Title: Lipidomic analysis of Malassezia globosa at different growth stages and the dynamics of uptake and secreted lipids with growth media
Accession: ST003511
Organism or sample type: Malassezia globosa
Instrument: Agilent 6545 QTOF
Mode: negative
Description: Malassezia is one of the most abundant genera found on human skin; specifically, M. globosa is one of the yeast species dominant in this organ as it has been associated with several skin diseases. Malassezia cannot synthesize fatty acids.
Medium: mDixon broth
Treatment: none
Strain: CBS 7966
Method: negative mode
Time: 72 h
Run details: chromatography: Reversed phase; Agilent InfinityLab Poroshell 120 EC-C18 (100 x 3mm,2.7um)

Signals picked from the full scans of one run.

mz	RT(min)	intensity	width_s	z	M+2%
158.975	0.70	1.1e3	6	-	-
132.923	0.70	8.5e2	6	-	-
109.041	0.70	1.4e3	4	-	-
119.025	0.71	1.4e3	3	-	-
116.025	0.71	1.5e3	5	-	-
157.872	0.72	1.4e3	6	-	-
130.041	0.72	9.4e2	2	-	-
115.030	0.72	8.7e2	3	-	-
374.222	0.72	8.5e2	4	-	-
121.041	0.72	9.7e2	6	-	-
182.988	0.72	9.5e2	6	-	-
514.326	0.73	1.8e3	2	1	-
159.029	0.73	9.1e2	4	-	-
107.013	0.73	8.7e2	6	-	-
161.005	0.75	1.6e3	1	-	-
153.016	0.75	1.4e3	2	-	-
104.998	0.75	8.4e2	5	-	-
114.936	0.75	9.5e2	4	-	-
155.011	0.75	9.3e2	3	-	-
177.017	0.76	1.2e3	7	-	-
223.021	0.76	9.2e2	3	-	-
179.013	0.76	1.1e3	5	-	-
186.114	0.77	9.5e2	3	-	-
271.167	0.77	9.0e2	2	-	-
497.338	0.77	8.5e2	4	-	-
497.335	0.78	8.5e2	3	-	-
176.020	0.78	1.4e3	6	-	-
202.018	0.78	1.4e3	2	-	-
514.326	0.78	1.0e3	3	-	-
160.008	0.78	1.0e3	4	-	-
178.017	0.79	9.6e2	5	-	-
219.030	0.81	1.0e3	6	-	-
107.025	0.82	1.5e3	2	-	-
1057.862	0.83	8.6e2	9	-	-
174.956	0.85	8.9e2	15	-	-
174.828	0.86	1.4e3	1	-	-
134.877	0.89	9.7e2	6	-	-
242.177	0.89	1.7e3	3	-	-
146.908	0.90	8.5e2	7	-	-
220.027	0.91	1.2e3	1	-	-
407.282	0.91	1.3e3	2	1	-
175.022	0.94	9.7e2	3	-	-
166.908	0.94	9.0e2	3	-	-
221.800	0.99	1.4e3	6	-	-
248.024	0.99	8.7e2	6	-	-
129.021	1.00	9.5e2	3	-	-
406.270	1.01	1.1e3	1	-	-
284.269	1.02	8.9e2	4	-	-
175.021	1.03	1.0e3	2	-	-
983.988	1.03	9.2e2	4	-	-
178.016	1.04	1.0e3	1	-	-
448.308	1.05	1.4e3	2	1	-
119.025	1.05	1.2e3	4	-	-
203.016	1.06	1.3e3	10	-	-
134.877	1.08	1.1e3	7	-	-
166.908	1.08	8.6e2	4	-	-
132.879	1.08	1.0e3	11	-	-
1055.866	1.09	1.6e3	8	-	-
157.871	1.09	1.1e3	8	-	-
180.923	1.10	1.1e3	5	-	-
253.145	1.10	8.7e2	2	-	-
174.828	1.17	1.1e3	5	-	-
983.993	1.18	9.0e2	5	-	-
179.015	1.19	9.3e2	2	-	-
121.041	1.23	1.1e3	2	-	-
453.287	1.25	1.7e3	3	1	-
163.908	1.27	1.2e3	1	-	-
221.155	1.27	1.0e3	3	-	-
339.327	1.28	8.3e2	3	-	-
225.795	1.29	1.1e3	6	-	-
207.010	1.29	8.9e2	5	-	-
157.016	1.31	1.2e3	5	-	-
220.027	1.34	1.0e3	9	-	-
134.877	1.36	8.6e2	7	-	-
175.022	1.36	1.2e3	4	-	-
175.003	1.38	9.8e2	2	-	-
132.880	1.38	8.3e2	3	-	-
182.988	1.38	1.1e3	1	-	-
177.017	1.42	1.7e3	3	-	-
249.021	1.43	9.7e2	3	-	-
176.020	1.44	1.2e3	4	-	-
106.041	1.46	9.0e2	5	-	-
249.150	1.48	1.4e3	3	-	-
114.936	1.50	1.1e3	2	-	-
179.014	1.51	1.2e3	4	-	-
116.934	1.51	8.3e2	7	-	-
221.024	1.53	1.1e3	17	-	-
134.037	1.56	1.0e3	4	-	-
166.908	1.56	8.3e2	7	-	-
132.021	1.57	9.3e2	3	-	-
264.967	1.59	1.1e3	4	-	-
180.923	1.63	9.8e2	4	-	-
104.997	1.63	8.4e2	3	-	-
132.880	1.64	8.3e2	4	-	-
121.041	1.67	9.4e2	3	-	-
107.025	1.68	1.8e3	2	-	-
153.016	1.69	8.4e2	4	-	-
134.877	1.69	8.3e2	17	-	-
205.014	1.70	1.8e3	10	-	-
129.021	1.71	9.2e2	7	-	-
116.026	1.72	1.6e3	2	-	-
146.964	1.72	1.0e3	4	-	-
182.922	1.73	8.3e2	14	-	-
138.860	1.74	9.7e2	3	-	-
983.993	1.75	1.4e3	4	-	-
105.018	1.77	8.4e2	7	-	-
221.024	1.78	1.2e3	5	-	-
178.016	1.78	1.1e3	6	-	-
263.036	1.78	8.9e2	3	-	-
160.008	1.82	1.0e3	3	-	-
132.880	1.82	8.3e2	6	-	-
248.022	1.83	9.3e2	3	-	-
249.021	1.84	8.9e2	5	-	-
134.877	1.84	9.5e2	10	-	-
391.287	1.87	1.1e3	2	-	-
130.996	1.87	8.9e2	4	-	-
437.292	1.87	1.5e3	3	1	-
182.921	1.90	8.4e2	5	-	-
219.029	1.90	8.7e2	11	-	-
109.041	1.93	1.7e3	7	-	-
284.268	1.93	8.4e2	5	-	-
326.189	1.96	8.3e2	6	-	-
393.293	2.01	1.5e3	3	-	-
134.008	2.01	9.3e2	2	-	-
435.294	2.03	1.1e3	2	-	-
130.996	2.05	9.5e2	8	-	-
114.936	2.08	1.1e3	2	-	-
182.988	2.10	8.7e2	6	-	-
135.005	2.13	1.2e3	1	-	-
315.255	2.13	1.2e3	4	-	-
163.908	2.14	8.8e2	8	-	-
969.011	2.14	8.2e2	3	-	-
180.924	2.15	1.0e3	2	-	-
166.908	2.15	9.1e2	2	-	-
339.328	2.15	1.0e3	3	-	-
182.921	2.16	1.2e3	2	-	-
107.025	2.16	1.2e3	7	-	-
134.876	2.18	9.1e2	7	-	-
132.880	2.18	9.6e2	17	-	-
221.024	2.19	1.4e3	3	-	-
138.860	2.20	9.0e2	3	-	-
104.997	2.23	1.0e3	2	-	-
255.233	2.25	8.6e2	3	-	-
119.025	2.27	1.7e3	4	-	-
135.005	2.28	9.5e2	4	-	-
249.021	2.35	8.5e2	4	-	-
177.017	2.35	1.2e3	2	-	-
161.005	2.36	9.5e2	7	-	-
284.269	2.40	9.3e2	12	-	-
271.228	2.42	1.5e3	4	-	-
106.041	2.42	1.1e3	9	-	-
220.028	2.44	9.7e2	2	-	-
146.965	2.45	1.3e3	5	-	-
174.025	2.46	8.8e2	4	-	-
219.029	2.48	1.1e3	9	-	-
114.936	2.49	1.3e3	4	-	-
134.877	2.49	9.2e2	5	-	-
171.831	2.52	1.6e3	3	-	-
176.020	2.54	1.1e3	4	-	-
247.024	2.54	9.1e2	11	-	-
1057.863	2.55	9.2e2	3	-	-
202.019	2.57	1.7e3	7	-	-
177.017	2.57	1.4e3	4	-	-
157.015	2.58	1.1e3	7	-	-
134.036	2.58	9.4e2	1	-	-
182.989	2.64	1.1e3	4	-	-
174.025	2.65	8.6e2	2	-	-
129.021	2.66	8.9e2	3	-	-
127.897	2.67	9.3e2	2	-	-
157.016	2.70	1.2e3	7	-	-
221.025	2.70	1.0e3	11	-	-
255.234	2.70	8.8e2	5	-	-
186.007	2.72	9.0e2	10	-	-
179.015	2.77	8.5e2	5	-	-
155.874	2.79	1.2e3	6	-	-
182.921	2.79	8.7e2	2	-	-
219.029	2.81	8.9e2	15	-	-
132.013	2.82	1.7e3	15	-	-
105.017	2.83	1.3e3	2	-	-
175.022	2.84	9.6e2	16	-	-
220.027	2.84	1.1e3	7	-	-
179.014	2.84	8.5e2	4	-	-
130.000	2.86	8.3e2	3	-	-
246.027	2.86	9.3e2	2	-	-
157.872	2.90	1.5e3	1	-	-
104.997	2.90	8.8e2	4	-	-
201.023	2.91	1.2e3	3	-	-
149.005	2.92	1.1e3	4	-	-
180.924	2.93	8.7e2	2	-	-
114.936	2.94	1.2e3	2	-	-
248.024	2.95	1.0e3	8	-	-
178.017	2.97	8.5e2	8	-	-
339.328	2.99	9.3e2	8	-	-
969.008	3.03	8.3e2	17	-	-
129.021	3.05	9.6e2	2	-	-
174.957	3.05	8.8e2	6	-	-
160.009	3.08	1.1e3	1	-	-
176.021	3.08	1.3e3	2	-	-
225.796	3.11	1.2e3	10	-	-
201.023	3.11	1.0e3	7	-	-
